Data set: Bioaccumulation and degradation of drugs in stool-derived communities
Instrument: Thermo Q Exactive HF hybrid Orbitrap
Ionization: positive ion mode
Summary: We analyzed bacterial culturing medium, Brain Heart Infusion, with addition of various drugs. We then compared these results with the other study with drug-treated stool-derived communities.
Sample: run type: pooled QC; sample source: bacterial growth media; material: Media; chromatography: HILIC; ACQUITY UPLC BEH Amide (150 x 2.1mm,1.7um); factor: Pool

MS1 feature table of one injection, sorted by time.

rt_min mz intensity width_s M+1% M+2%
2.17 546.3268 4.5e5 2 - -
2.17 253.1185 4.0e5 5 - -
2.18 195.1129 4.3e6 6 - -
2.18 316.2231 4.0e6 3 15 -
2.18 386.1685 2.0e6 2 - -
2.18 581.3659 1.4e6 2 33 -
2.18 126.0663 1.0e6 3 - -
2.18 374.2762 8.7e5 3 - -
2.18 399.2597 7.7e5 6 - -
2.18 158.0964 7.1e5 2 - -
2.18 171.1129 5.1e5 3 - -
2.18 732.4649 5.0e5 2 - -
2.18 253.1543 4.8e5 3 - -
2.18 224.1506 4.3e5 2 - -
2.18 221.1034 2.5e6 2 - -
2.18 631.3200 1.7e6 2 41 -
2.18 229.1548 1.1e6 4 - -
2.18 282.1562 1.1e6 3 - -
2.18 657.3972 9.0e5 3 33 -
2.18 433.2448 7.3e5 5 33 -
2.18 422.2396 6.6e5 3 - -
2.18 170.0812 3.8e5 3 - -
2.18 145.0972 3.4e5 2 - -
2.19 362.2078 4.3e6 2 21 -
2.19 393.2357 3.7e6 2 - -
2.19 276.1707 3.3e6 2 - -
2.19 360.1948 2.5e6 8 18 -
2.19 259.1652 9.9e5 2 - -
2.19 225.1597 9.4e5 3 - -
2.19 305.1497 8.6e5 2 - -
2.19 315.1915 8.1e5 2 - -
2.19 602.3660 7.3e5 3 41 -
2.19 413.2757 6.0e5 5 - -
2.19 639.3899 5.7e5 2 - -
2.19 321.1447 5.6e5 2 - -
2.19 240.1230 4.9e5 2 - -
2.19 228.0689 4.9e5 2 - -
2.19 289.2234 4.8e5 2 - -
2.19 60.5459 4.7e5 3 - -
2.19 436.2191 3.8e5 2 - -
2.20 455.2615 3.8e6 2 19 -
2.20 213.1233 3.7e6 3 14 -
2.20 207.0877 3.5e6 2 - -
2.20 229.0641 2.9e6 2 - -
2.20 303.1061 2.8e6 2 - -
2.20 115.0867 2.6e6 1 - -
2.20 376.1603 2.0e6 2 16 -
2.20 153.0540 1.9e6 2 - -
2.20 258.1085 1.4e6 2 - -
2.20 548.2577 1.2e6 2 - -
2.20 210.1600 1.1e6 2 - -
2.20 181.0971 1.1e6 3 - -
2.20 461.3335 1.1e6 2 - -
2.20 378.1659 1.0e6 3 - -
2.20 225.0870 1.0e6 2 - -
2.20 428.2507 8.7e5 2 - -
2.20 210.1105 7.5e5 2 - -
2.20 441.2232 7.4e5 4 - -
2.20 414.2348 7.1e5 2 - -
2.20 135.0302 6.6e5 2 - -
2.20 182.0812 6.3e5 3 - -
2.20 442.2658 6.1e5 2 - -
2.20 170.0923 5.9e5 2 - -
2.20 618.3614 5.8e5 2 - -
2.20 99.3006 5.3e5 2 - -
2.20 172.9564 4.8e5 5 - -
2.20 419.1902 4.8e5 2 - -
2.20 519.2926 4.7e5 2 - -
2.20 379.1977 4.5e5 2 - -
2.20 284.1242 4.5e5 2 - -
2.20 477.2710 4.4e5 5 49 -
2.20 339.1661 4.3e5 3 - -
2.20 349.1755 4.3e5 2 - -
2.20 219.1240 4.0e5 2 - -
2.20 350.2074 4.0e5 3 - -
2.21 251.1140 2.8e6 2 - -
2.21 185.1285 1.9e6 3 - -
2.21 74.0969 1.6e6 6 - -
2.21 271.1651 1.3e6 2 - -
2.21 88.0761 1.3e6 2 - -
2.21 268.1039 1.1e6 2 - -
2.21 236.1757 1.0e6 2 - -
2.21 335.1456 9.2e5 2 - -
2.21 547.2976 8.7e5 2 24 -
2.21 358.2084 8.4e5 2 - -
2.21 355.1614 8.1e5 2 - -
2.21 185.0921 7.1e5 2 - -
2.21 302.1709 7.0e5 4 - -
2.21 351.2020 6.8e5 2 - -
2.21 259.1289 5.9e5 3 - -
2.21 232.1290 5.8e5 3 - -
2.21 250.1186 4.5e5 3 - -
2.21 415.2189 4.4e5 4 - -
2.21 720.3812 4.1e5 2 - -
2.21 99.3026 4.0e5 2 - -
2.21 314.2074 3.8e5 2 - -
2.21 243.1342 3.8e5 3 - -
2.21 507.2090 3.6e5 5 - -
2.21 62.0357 3.5e5 2 - -
2.21 215.1390 3.5e5 2 - -
